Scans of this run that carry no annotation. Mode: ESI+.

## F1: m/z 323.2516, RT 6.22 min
++ (10-30%): [83.013, 105.031, 137.009, 137.053, 149.120, 151.072, 165.092, 168.109, 185.142, 192.148, 207.140, 207.215, 210.943, 220.993, 225.089, 228.235, 248.217, 255.074, 280.147, 283.022, 286.148, 288.071, 300.091, 300.677, 305.247, 305.668, 308.275, 321.161]
+++ (30-100%): [80.023, 168.980, 171.017, 210.156, 236.091, 299.061, 307.212, 321.241]

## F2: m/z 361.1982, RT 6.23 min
+ (0-10%): [85.097, 91.893, 133.083, 149.103, 169.017, 195.126, 204.108, 206.144, 213.160, 215.022, 220.089, 252.242, 265.186, 297.075, 301.136, 312.237, 313.167, 315.080, 319.155, 319.223, 321.246, 327.271, 330.260, 337.735, 338.698, 339.236, 342.187, 343.158, 345.246, 348.735, 359.202, 359.275]
++ (10-30%): [105.029, 164.079]
+++ (30-100%): [163.075, 361.198]

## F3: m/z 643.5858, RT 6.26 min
+ (0-10%): [111.080, 121.012, 125.026, 139.027, 167.053, 265.105, 310.299, 324.238, 335.185, 337.084, 339.265, 344.237, 361.029, 365.257, 366.138, 367.226, 389.295, 392.311, 393.317, 407.297, 477.395, 486.897, 491.652, 535.318, 609.168, 625.366, 641.419]
++ (10-30%): [137.009, 153.003, 155.021, 172.013, 173.014, 391.307]
+++ (30-100%): [171.014, 365.135, 643.589]

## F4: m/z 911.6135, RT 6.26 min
+++ (30-100%): [163.078, 184.067, 191.091, 195.098, 217.057, 226.898, 270.103, 285.025, 316.877, 344.888, 348.899, 349.326, 351.177, 353.125, 353.864, 354.247, 449.149, 450.461, 458.827, 464.207, 487.319, 492.917, 497.153, 547.107, 562.974, 565.343, 581.163, 583.286, 585.290, 595.254, 600.925, 815.456, 843.078, 891.831, 907.652, 907.720]

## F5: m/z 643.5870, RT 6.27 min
+ (0-10%): [121.011, 138.062, 149.058, 239.007, 257.177, 266.990, 285.893, 309.238, 326.187, 329.125, 329.205, 337.104, 340.215, 358.245, 366.146, 373.128, 391.253, 391.419, 393.309, 403.193, 406.260, 407.303, 495.804, 515.437, 639.417, 640.492, 641.490]
++ (10-30%): [137.009, 153.001, 155.019, 172.015, 367.263]
+++ (30-100%): [171.015, 365.132, 391.306, 643.587]

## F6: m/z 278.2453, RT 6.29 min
+ (0-10%): [81.070, 85.027, 92.059, 95.085, 96.052, 97.097, 109.098, 117.080, 119.085, 122.031, 135.117, 139.998, 142.123, 163.109, 193.158, 204.038, 205.093, 216.176, 218.163, 243.212, 244.217, 260.251, 273.708]
++ (10-30%): [150.026]
+++ (30-100%): [149.023]

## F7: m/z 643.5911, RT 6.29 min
+ (0-10%): [139.026, 151.079, 209.125, 311.055, 313.165, 315.238, 317.213, 319.193, 321.744, 323.158, 327.739, 329.159, 338.110, 345.202, 353.242, 372.198, 387.137, 389.294, 392.310, 469.068, 477.883, 478.242, 559.135, 640.566]
++ (10-30%): [121.011, 137.007, 153.001, 155.021, 172.012, 173.007, 337.108, 337.243, 391.305]
+++ (30-100%): [171.014, 365.132, 643.592]

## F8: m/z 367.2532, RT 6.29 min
+ (0-10%): [125.030, 155.023, 206.937, 298.273, 327.253, 329.230, 333.764, 334.317, 342.065, 345.785, 365.196]
+++ (30-100%): [365.137]

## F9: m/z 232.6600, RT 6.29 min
+++ (30-100%): [95.085, 100.989, 109.066, 118.066, 126.987, 129.051, 133.066, 133.100, 149.073, 172.092, 188.119, 189.113, 190.962, 192.114, 198.045, 203.043, 207.138, 213.083, 219.129, 221.152, 231.121]

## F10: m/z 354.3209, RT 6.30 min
+ (0-10%): [75.026, 79.019, 83.085, 85.101, 93.036, 97.101, 111.117, 113.024, 113.077, 129.075, 131.088, 139.081, 145.104, 147.085, 149.098, 150.097, 251.274, 263.254, 295.286, 314.298, 315.297, 322.879, 333.304, 350.318]
++ (10-30%): [77.005, 95.016, 117.072, 313.292, 332.307, 349.317]
+++ (30-100%): [331.303, 354.321]

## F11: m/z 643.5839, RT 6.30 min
+ (0-10%): [141.009, 153.978, 177.110, 195.112, 229.003, 296.229, 297.017, 301.145, 303.224, 308.900, 309.265, 311.232, 313.235, 314.221, 331.234, 337.106, 369.271, 393.321, 401.864, 446.396, 477.228, 515.933, 609.338, 640.413, 641.469]
++ (10-30%): [121.014, 137.008, 155.016, 173.011, 337.234, 392.305]
+++ (30-100%): [153.004, 171.014, 365.136, 391.306, 643.585]

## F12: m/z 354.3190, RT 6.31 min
+ (0-10%): [75.027, 77.005, 79.022, 93.037, 107.052, 111.117, 117.072, 131.090, 132.091, 147.082, 149.100, 295.287, 314.298, 331.216, 333.310, 350.319]
++ (10-30%): [95.016, 313.293, 332.303, 349.314]
+++ (30-100%): [331.303, 354.319]

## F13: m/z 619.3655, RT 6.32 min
+ (0-10%): [96.093, 167.027, 177.048, 205.075, 216.915, 264.893, 274.920, 281.077, 287.991, 294.241, 296.972, 307.147, 309.188, 322.238, 324.221, 337.207, 340.239, 519.306]
++ (10-30%): [95.020, 165.086, 267.935, 319.225, 321.218, 321.246, 337.240, 338.109, 355.127, 366.139, 411.975, 558.025, 601.487, 603.200, 619.359]
+++ (30-100%): [305.244, 323.256, 337.104]

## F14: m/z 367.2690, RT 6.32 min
+ (0-10%): [86.986, 151.047, 182.002, 228.990, 253.717, 255.065, 256.135, 259.130, 264.161, 279.197, 298.260, 308.316, 322.719, 324.256, 343.214]
++ (10-30%): [367.265]
+++ (30-100%): [365.137]

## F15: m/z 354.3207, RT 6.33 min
+ (0-10%): [75.025, 77.006, 85.103, 93.036, 97.104, 99.061, 121.066, 135.083, 139.077, 145.105, 147.080, 149.100, 230.137, 293.261, 295.274, 314.297, 333.312, 350.317]
++ (10-30%): [95.015, 117.072, 131.088, 313.293, 332.305, 349.316]
+++ (30-100%): [331.304, 354.318]

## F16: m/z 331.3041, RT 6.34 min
+ (0-10%): [83.045, 85.103, 91.052, 95.020, 98.982, 105.028, 121.104, 137.131, 138.983, 143.015, 155.015, 183.120, 200.095, 205.166, 215.026, 221.969, 239.119, 240.210, 240.274, 255.229, 279.230, 283.217, 286.901, 296.184, 307.207, 307.966, 309.213, 310.038, 311.189, 329.251]
++ (10-30%): [150.064, 171.012, 329.196]
+++ (30-100%): [149.060]

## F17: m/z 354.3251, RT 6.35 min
+ (0-10%): [76.027, 78.006, 79.023, 85.101, 93.038, 95.084, 97.045, 99.063, 107.049, 118.076, 129.072, 135.087, 137.023, 139.101, 143.089, 145.108, 147.084, 149.100, 245.208, 251.272, 294.272, 295.282, 301.163, 307.258, 333.306, 350.316]
++ (10-30%): [75.026, 77.004, 95.014, 117.072, 131.090, 313.295, 314.294, 332.308, 349.310]
+++ (30-100%): [331.303]

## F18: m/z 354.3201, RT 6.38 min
+ (0-10%): [75.026, 77.005, 85.100, 93.036, 99.061, 100.065, 105.034, 107.052, 108.051, 111.117, 113.025, 113.080, 118.079, 121.066, 127.094, 135.083, 141.107, 147.083, 149.101, 161.103, 293.263, 295.277, 313.224, 314.294, 315.300, 333.304, 350.315, 352.293]
++ (10-30%): [95.015, 117.073, 131.089, 313.291, 332.307, 349.311]
+++ (30-100%): [331.302, 354.319]

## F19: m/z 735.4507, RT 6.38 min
+ (0-10%): [121.098, 149.062, 161.131, 175.135, 193.086, 294.872, 314.897, 332.141, 337.103, 337.216, 357.772, 358.000, 365.134, 371.278, 406.737, 415.272, 418.734, 419.157, 421.244, 423.228, 438.206, 441.659, 443.279, 491.135, 515.351, 547.099, 626.306, 631.392, 686.327, 687.511, 694.475, 715.013, 717.469, 732.543]
++ (10-30%): [689.440]
+++ (30-100%): [735.448]

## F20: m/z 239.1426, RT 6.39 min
+ (0-10%): [89.051, 105.034, 109.100, 185.130, 206.040, 210.931, 230.033, 233.915, 237.143]
++ (10-30%): [83.087, 156.995, 163.076]
+++ (30-100%): [133.065, 239.143]

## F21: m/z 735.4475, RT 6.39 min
+ (0-10%): [133.063, 201.128, 203.134, 206.999, 229.981, 293.216, 297.135, 337.251, 358.234, 358.969, 367.261, 369.233, 373.693, 396.974, 402.279, 407.349, 419.200, 424.317, 439.230, 450.861, 452.147, 455.211, 457.108, 475.196, 585.397, 631.404, 689.436, 690.453, 703.557, 721.510, 723.672, 731.570, 733.501]
++ (10-30%): [421.228, 732.527]
+++ (30-100%): [735.446]

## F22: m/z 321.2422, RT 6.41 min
+ (0-10%): [80.023, 85.096, 94.040, 136.998, 137.020, 137.085, 165.088, 171.115, 216.053, 221.152, 221.186, 222.141, 246.991, 247.238, 257.218, 261.097, 261.254, 295.949, 308.228, 315.913, 319.267]
++ (10-30%): [137.057]
+++ (30-100%): [319.223, 321.243]

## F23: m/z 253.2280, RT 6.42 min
+ (0-10%): [85.096, 97.064, 109.083, 109.103, 119.088, 128.060, 133.086, 134.106, 141.069, 141.127, 143.096, 154.942, 172.953, 175.106, 181.036, 181.164, 185.154, 188.992, 193.104, 199.144, 210.059, 211.058, 211.111, 211.152, 212.096, 212.250, 236.249, 237.132]
++ (10-30%): [213.038]
+++ (30-100%): [253.228]

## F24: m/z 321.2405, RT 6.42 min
+ (0-10%): [82.068, 85.102, 146.090, 147.083, 152.011, 167.981, 177.027, 177.088, 179.109, 184.034, 210.965, 219.020, 221.150, 223.750, 235.167, 250.257, 261.058, 266.254, 275.147, 280.856, 283.021, 285.190, 294.089, 303.143, 319.170]
+++ (30-100%): [319.228, 321.244]

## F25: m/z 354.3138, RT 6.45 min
+ (0-10%): [75.026, 79.022, 81.001, 85.104, 86.106, 93.036, 107.053, 111.118, 113.023, 132.094, 135.082, 150.099, 289.240, 295.278, 314.297, 333.302, 350.316]
++ (10-30%): [77.006, 95.015, 117.073, 131.087, 147.082, 313.290, 332.308, 349.312]
+++ (30-100%): [331.303]

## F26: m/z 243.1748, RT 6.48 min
+ (0-10%): [81.068, 85.104, 142.989, 157.106, 181.002, 187.143, 190.960, 201.150, 202.166, 213.116, 222.101, 225.044, 225.114, 228.084, 229.130]
++ (10-30%): [147.081, 186.959, 187.114, 209.166, 224.240]
+++ (30-100%): [243.176]

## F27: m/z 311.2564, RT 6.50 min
+ (0-10%): [81.070, 83.083, 99.119, 117.096, 139.078, 149.060, 154.049, 169.191, 183.141, 190.082, 233.168, 235.032, 254.882, 263.004, 267.100, 267.271, 269.098, 270.281, 292.108, 306.029, 309.069, 309.091]
++ (10-30%): [304.148, 309.136, 309.240]
+++ (30-100%): [311.254]

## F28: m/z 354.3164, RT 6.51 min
+ (0-10%): [75.026, 77.005, 79.021, 95.017, 96.015, 97.100, 99.063, 113.026, 131.088, 132.101, 135.083, 139.077, 145.107, 147.084, 148.088, 149.100, 153.093, 295.285, 314.297, 331.262, 333.310, 350.323]
++ (10-30%): [117.074, 313.293, 332.308, 349.314]
+++ (30-100%): [331.304, 354.320]

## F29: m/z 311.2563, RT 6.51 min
+ (0-10%): [97.054, 111.118, 117.057, 121.099, 131.088, 135.114, 153.161, 165.128, 169.095, 171.026, 175.088, 189.111, 194.927, 215.057, 237.155, 251.203, 254.096, 265.000, 270.314, 274.104, 275.056, 275.228, 283.159, 285.230, 295.279]
++ (10-30%): [290.171, 309.197]
+++ (30-100%): [311.255]

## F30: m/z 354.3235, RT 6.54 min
+ (0-10%): [75.025, 79.018, 83.084, 97.032, 97.911, 111.118, 117.072, 121.067, 135.083, 139.077, 145.103, 147.085, 149.100, 198.102, 233.199, 260.837, 295.280, 314.291, 332.251, 333.302, 350.313, 351.301]
++ (10-30%): [77.005, 93.035, 95.016, 131.089, 313.291, 332.304, 349.313]
+++ (30-100%): [331.302, 354.319]

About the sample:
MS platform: maXis
Study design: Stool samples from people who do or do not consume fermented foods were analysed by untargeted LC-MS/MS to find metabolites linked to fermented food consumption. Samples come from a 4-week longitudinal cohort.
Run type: blank
Dataset: Danone fermentation study
